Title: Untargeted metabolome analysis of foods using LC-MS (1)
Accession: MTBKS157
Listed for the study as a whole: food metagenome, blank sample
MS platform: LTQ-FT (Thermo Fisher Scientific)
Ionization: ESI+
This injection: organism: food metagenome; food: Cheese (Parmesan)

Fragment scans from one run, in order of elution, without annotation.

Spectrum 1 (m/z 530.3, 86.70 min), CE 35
m/z | abundance %
389.3 | 100
512.3 | 5
358.5 | 2
427.3 | 1

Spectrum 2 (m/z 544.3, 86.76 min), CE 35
m/z | abundance %
526.4 | 100
184.0 | 17
457.3 | 3
439.1 | 3
287.3 | 2
455.6 | 2

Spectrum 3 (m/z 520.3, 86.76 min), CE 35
m/z | abundance %
502.4 | 100
184.0 | 73
449.6 | 2

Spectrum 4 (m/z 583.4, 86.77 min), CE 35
m/z | abundance %
311.2 | 100
293.3 | 43
565.5 | 7
328.9 | 6
467.6 | 6
309.7 | 2
564.7 | 2
352.1 | 2
355.3 | 2
373.3 | 1
541.7 | 1
439.5 | 1

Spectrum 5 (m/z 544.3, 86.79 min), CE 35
m/z | abundance %
526.4 | 100
184.0 | 13
457.4 | 6
439.3 | 4

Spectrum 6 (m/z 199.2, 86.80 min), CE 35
m/z | abundance %
181.1 | 100
163.1 | 20
143.0 | 3
129.1 | 2
114.8 | 2
125.1 | 1
139.1 | 1

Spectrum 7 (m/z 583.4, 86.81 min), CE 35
m/z | abundance %
311.2 | 100
293.3 | 41
328.5 | 6
565.2 | 5
467.6 | 5
484.9 | 2
229.7 | 2
329.2 | 2
193.1 | 1
294.4 | 1
245.3 | 1
495.4 | 1
566.3 | 1

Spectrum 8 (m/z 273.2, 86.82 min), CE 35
m/z | abundance %
255.1 | 100
256.2 | 34
190.1 | 20
156.1 | 19
245.1 | 15
226.9 | 13
228.2 | 10
205.8 | 9
120.8 | 8
229.3 | 8

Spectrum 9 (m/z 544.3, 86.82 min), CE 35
m/z | abundance %
526.4 | 100
184.1 | 14
439.3 | 5
457.4 | 5

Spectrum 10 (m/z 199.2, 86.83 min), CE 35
m/z | abundance %
181.0 | 100
163.1 | 22
115.1 | 3
101.0 | 2
125.1 | 1
157.1 | 1
107.1 | 1
155.3 | 1
143.3 | 1
128.9 | 1

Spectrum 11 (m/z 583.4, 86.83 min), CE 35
m/z | abundance %
311.3 | 100
293.3 | 51
328.6 | 10
467.6 | 4
564.8 | 3
565.4 | 3
327.1 | 3
309.3 | 2
559.1 | 2
339.2 | 1
485.5 | 1
527.6 | 1
533.4 | 1
566.3 | 1

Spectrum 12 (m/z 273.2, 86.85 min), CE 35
m/z | abundance %
255.1 | 100
245.1 | 25
197.1 | 17
159.2 | 16
257.3 | 16
242.2 | 14
185.2 | 11
272.9 | 11
103.1 | 9
217.2 | 8
244.0 | 8
193.2 | 8
203.1 | 7
237.1 | 5

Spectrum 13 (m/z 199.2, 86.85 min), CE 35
m/z | abundance %
181.0 | 100
163.1 | 20
115.0 | 3
143.0 | 2
129.0 | 1
111.0 | 1

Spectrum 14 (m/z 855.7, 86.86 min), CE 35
m/z | abundance %
775.6 | 100
682.4 | 65
533.9 | 57
683.4 | 53
536.2 | 40
819.3 | 30
411.7 | 25
794.4 | 22
714.4 | 20
706.8 | 17
323.3 | 16
847.1 | 16
325.4 | 15
521.4 | 10

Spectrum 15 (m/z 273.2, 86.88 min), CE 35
m/z | abundance %
255.1 | 100
163.5 | 32
189.2 | 23
245.2 | 19
207.1 | 18
84.0 | 13
109.3 | 12
237.1 | 11

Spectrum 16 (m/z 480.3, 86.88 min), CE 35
m/z | abundance %
339.3 | 100
462.2 | 6

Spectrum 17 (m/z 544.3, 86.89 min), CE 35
m/z | abundance %
526.4 | 100
527.5 | 41
184.0 | 18
457.3 | 3
440.4 | 3
458.4 | 2
499.1 | 1
510.1 | 1
259.2 | 1

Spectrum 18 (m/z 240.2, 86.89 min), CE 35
m/z | abundance %
222.2 | 100
164.0 | 67
198.4 | 53
169.9 | 46
179.4 | 36
181.9 | 34
173.1 | 29
136.0 | 29
114.9 | 25
177.1 | 22
195.0 | 21
142.3 | 12
212.3 | 11
219.7 | 11

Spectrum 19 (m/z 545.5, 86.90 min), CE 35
m/z | abundance %
527.4 | 100
184.1 | 16
440.2 | 5
458.2 | 4
185.1 | 3
457.3 | 3
499.0 | 2
255.2 | 2
357.2 | 2
273.1 | 2
361.5 | 1
430.0 | 1
208.1 | 1
351.1 | 1

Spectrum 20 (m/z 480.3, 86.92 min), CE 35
m/z | abundance %
339.3 | 100
462.2 | 6

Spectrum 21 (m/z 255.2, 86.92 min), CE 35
m/z | abundance %
238.2 | 100
220.1 | 25
172.2 | 6
199.7 | 5
214.1 | 3
158.0 | 3
141.2 | 3
228.4 | 3
164.1 | 3
185.0 | 2
171.3 | 2
186.1 | 2
154.1 | 2
163.0 | 2

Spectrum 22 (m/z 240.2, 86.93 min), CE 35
m/z | abundance %
222.1 | 100
225.4 | 31
194.3 | 24
204.3 | 23
178.0 | 23
213.1 | 12
166.2 | 10
155.1 | 10
223.0 | 8
133.1 | 6
192.2 | 5
108.1 | 5
201.9 | 5
217.1 | 5

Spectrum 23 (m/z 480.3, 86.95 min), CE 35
m/z | abundance %
339.4 | 100
462.3 | 6

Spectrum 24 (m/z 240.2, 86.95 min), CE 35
m/z | abundance %
222.2 | 100
194.2 | 50
204.2 | 29
223.2 | 27
212.3 | 21
168.0 | 21
184.2 | 20
198.1 | 16
130.1 | 13
196.2 | 11
175.0 | 8
111.9 | 7
126.0 | 6
133.0 | 6

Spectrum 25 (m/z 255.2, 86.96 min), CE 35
m/z | abundance %
238.1 | 100
220.2 | 24
200.1 | 7
186.1 | 7
185.2 | 5
172.0 | 5
164.0 | 3
171.0 | 3
156.2 | 2
154.2 | 2
199.3 | 2
228.2 | 2
210.1 | 2
144.1 | 2

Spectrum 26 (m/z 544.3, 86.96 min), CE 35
m/z | abundance %
526.4 | 100
527.5 | 59
184.0 | 20
440.3 | 4
458.4 | 4
439.3 | 2
293.3 | 1
457.4 | 1
255.3 | 1
291.2 | 1
344.3 | 1

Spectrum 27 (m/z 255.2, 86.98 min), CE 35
m/z | abundance %
238.2 | 100
220.3 | 22
200.1 | 6
158.1 | 6
186.2 | 5
172.1 | 4
171.0 | 3
143.0 | 3
199.2 | 3
157.1 | 2
150.1 | 2
185.4 | 2
96.7 | 1
182.0 | 1

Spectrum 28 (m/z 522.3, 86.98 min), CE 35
m/z | abundance %
505.3 | 100
504.4 | 28
338.4 | 19
337.3 | 9
264.3 | 8
418.3 | 4
263.4 | 4
417.2 | 4
436.4 | 2
242.1 | 2
246.3 | 2
372.5 | 2
183.9 | 1
506.8 | 1

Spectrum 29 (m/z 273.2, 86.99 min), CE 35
m/z | abundance %
256.3 | 100
257.1 | 57
229.3 | 24
190.0 | 22
198.2 | 15
121.3 | 13
110.2 | 12
247.3 | 7
199.0 | 7
131.9 | 6
204.1 | 6
227.9 | 6
225.4 | 6
221.1 | 5

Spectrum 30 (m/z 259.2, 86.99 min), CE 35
m/z | abundance %
241.1 | 100
167.0 | 78
259.1 | 50
242.2 | 35
120.7 | 32
157.2 | 30
213.0 | 28
134.2 | 27
130.0 | 27
193.0 | 21
178.1 | 20
160.9 | 20
170.8 | 19
218.0 | 18

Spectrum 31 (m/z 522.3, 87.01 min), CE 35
m/z | abundance %
505.2 | 100
338.4 | 16
263.2 | 6
337.6 | 5
418.1 | 4
264.3 | 3
425.3 | 2
499.8 | 2
487.6 | 1
246.4 | 1

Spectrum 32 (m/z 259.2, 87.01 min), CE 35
m/z | abundance %
167.1 | 100
175.2 | 36
250.3 | 28
178.9 | 19
241.1 | 19
231.3 | 19
253.3 | 18
242.9 | 18
174.1 | 17
217.1 | 16
242.3 | 16
188.9 | 16
129.2 | 12
147.0 | 12

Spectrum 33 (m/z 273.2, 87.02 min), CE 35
m/z | abundance %
256.1 | 100
257.2 | 45
228.0 | 27
159.2 | 18
224.9 | 18
242.9 | 16
246.1 | 12
232.8 | 10
230.2 | 9
149.8 | 9
239.1 | 8
169.2 | 6
259.2 | 6
238.2 | 5

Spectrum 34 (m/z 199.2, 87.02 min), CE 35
m/z | abundance %
182.1 | 100
164.2 | 15
154.0 | 8
102.0 | 5
116.1 | 3
88.1 | 2
172.1 | 2
111.1 | 2
158.3 | 1
157.5 | 1
130.3 | 1
144.0 | 1
69.1 | 1
124.1 | 1

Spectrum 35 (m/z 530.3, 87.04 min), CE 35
m/z | abundance %
389.4 | 100
512.2 | 7
388.8 | 3

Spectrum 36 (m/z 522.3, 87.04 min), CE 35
m/z | abundance %
505.4 | 100
504.7 | 64
338.4 | 34
264.6 | 7
337.3 | 6
436.2 | 4
418.2 | 4
451.3 | 4
503.8 | 4
380.9 | 3
262.9 | 3
269.5 | 3
320.3 | 2
477.3 | 2

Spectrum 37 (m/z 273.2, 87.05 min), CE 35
m/z | abundance %
256.0 | 100
257.0 | 82
228.3 | 22
246.1 | 20
253.6 | 11
210.3 | 8
244.2 | 7
208.0 | 6
242.6 | 5
85.0 | 4
198.8 | 4
174.1 | 4
132.2 | 3
238.0 | 3

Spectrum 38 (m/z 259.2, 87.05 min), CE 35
m/z | abundance %
241.1 | 100
250.1 | 52
199.1 | 30
184.8 | 18
167.2 | 15
97.9 | 15
168.5 | 15
191.2 | 14
242.4 | 13
205.2 | 13
162.6 | 11
133.0 | 11
198.1 | 11
222.8 | 10

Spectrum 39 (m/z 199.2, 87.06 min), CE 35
m/z | abundance %
182.1 | 100
164.1 | 18
154.0 | 6
102.0 | 5
116.2 | 4
143.9 | 3
114.8 | 2
128.4 | 2
124.1 | 1
110.9 | 1
129.2 | 1
98.9 | 1
88.0 | 1

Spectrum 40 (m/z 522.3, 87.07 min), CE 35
m/z | abundance %
504.2 | 100
337.3 | 22
263.3 | 7
417.2 | 6
245.4 | 2

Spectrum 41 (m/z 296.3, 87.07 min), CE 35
m/z | abundance %
278.2 | 100
255.0 | 59
260.1 | 23
279.3 | 22
238.3 | 13
268.2 | 8
208.3 | 5
239.1 | 4
183.1 | 4
264.6 | 4
212.3 | 4
178.2 | 3
123.9 | 3
265.9 | 3

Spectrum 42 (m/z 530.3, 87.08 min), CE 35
m/z | abundance %
389.4 | 100
512.4 | 7

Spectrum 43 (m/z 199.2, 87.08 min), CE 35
m/z | abundance %
182.1 | 100
164.2 | 20
153.9 | 4
143.3 | 3
88.0 | 3
116.0 | 2
115.1 | 2
183.2 | 2
129.8 | 2
101.9 | 2
158.1 | 1

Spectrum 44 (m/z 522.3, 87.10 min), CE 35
m/z | abundance %
504.2 | 100
337.3 | 24
263.3 | 9
417.2 | 7
184.1 | 2

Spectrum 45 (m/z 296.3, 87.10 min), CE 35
m/z | abundance %
278.2 | 100
255.1 | 82
279.0 | 39
179.1 | 14
250.3 | 14
209.0 | 11
194.2 | 11
195.1 | 9
218.0 | 8
268.3 | 8
207.2 | 5
163.8 | 5
186.7 | 5
181.2 | 4

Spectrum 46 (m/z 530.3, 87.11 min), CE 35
m/z | abundance %
389.3 | 100
512.3 | 9

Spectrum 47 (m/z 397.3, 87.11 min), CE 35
m/z | abundance %
199.1 | 100
379.3 | 44
261.2 | 29
298.3 | 20
268.9 | 15
181.3 | 15
254.2 | 11
163.1 | 11
380.5 | 10
309.4 | 10
366.0 | 10
255.3 | 9
345.1 | 7
297.4 | 6

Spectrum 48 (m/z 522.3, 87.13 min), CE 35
m/z | abundance %
504.2 | 100
337.4 | 24
263.2 | 7
417.2 | 7
184.0 | 2
245.2 | 2
350.3 | 1

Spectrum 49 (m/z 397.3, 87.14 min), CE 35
m/z | abundance %
199.1 | 100
379.4 | 47
163.1 | 14
181.1 | 9
388.6 | 7
303.8 | 7
299.1 | 6
305.3 | 6
269.1 | 5
335.3 | 5
351.3 | 4
369.3 | 4
339.5 | 4
387.8 | 4

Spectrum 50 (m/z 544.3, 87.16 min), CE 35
m/z | abundance %
526.4 | 100
184.0 | 13
439.3 | 8
457.3 | 5
208.1 | 1
495.3 | 1
484.3 | 1

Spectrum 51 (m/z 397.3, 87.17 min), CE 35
m/z | abundance %
199.0 | 100
379.3 | 46
181.1 | 11
163.3 | 8
211.1 | 7
353.8 | 6
369.8 | 5
305.4 | 5
283.4 | 5
298.8 | 5
303.1 | 4
297.2 | 4
365.3 | 4
380.4 | 3

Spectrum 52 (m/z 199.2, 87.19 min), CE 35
m/z | abundance %
181.1 | 100
163.1 | 20
143.0 | 3
115.0 | 3
129.0 | 2
111.0 | 1

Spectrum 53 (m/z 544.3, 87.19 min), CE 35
m/z | abundance %
526.5 | 100
439.3 | 14
184.1 | 11
457.2 | 7
513.0 | 3
166.0 | 3
537.2 | 2
208.0 | 1
219.2 | 1
481.3 | 1
374.3 | 1
341.8 | 1

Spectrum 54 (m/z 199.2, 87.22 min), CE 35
m/z | abundance %
181.0 | 100
163.1 | 24
143.0 | 2
128.9 | 2
115.0 | 2

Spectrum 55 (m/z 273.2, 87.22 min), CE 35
m/z | abundance %
255.1 | 100
149.1 | 7
167.2 | 5
245.1 | 5
231.3 | 5
259.6 | 4
256.0 | 3
217.2 | 3
203.3 | 3
171.0 | 3
165.1 | 3
177.6 | 2
200.9 | 2
189.2 | 2

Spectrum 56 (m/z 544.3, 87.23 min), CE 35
m/z | abundance %
526.4 | 100
184.1 | 16
439.4 | 13
457.2 | 11
208.0 | 1
499.7 | 1
445.3 | 1

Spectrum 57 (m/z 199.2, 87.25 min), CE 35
m/z | abundance %
181.0 | 100
163.1 | 22
143.1 | 3
115.0 | 3
129.0 | 2
157.1 | 1

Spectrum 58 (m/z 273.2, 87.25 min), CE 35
m/z | abundance %
255.2 | 100
142.0 | 9
231.1 | 8
256.5 | 6
177.3 | 4
273.1 | 4
246.7 | 3
185.2 | 3
202.9 | 3
112.2 | 2
129.0 | 2
128.3 | 2
261.0 | 2
127.3 | 2

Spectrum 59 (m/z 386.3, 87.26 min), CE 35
m/z | abundance %
368.2 | 100
297.3 | 2

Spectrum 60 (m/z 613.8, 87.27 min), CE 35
m/z | abundance %
596.5 | 100
328.1 | 85
597.5 | 78
313.3 | 42
371.4 | 41
591.2 | 39
590.1 | 29
604.6 | 28
577.2 | 28
595.3 | 24
284.2 | 24
519.6 | 21
499.5 | 21
327.2 | 18
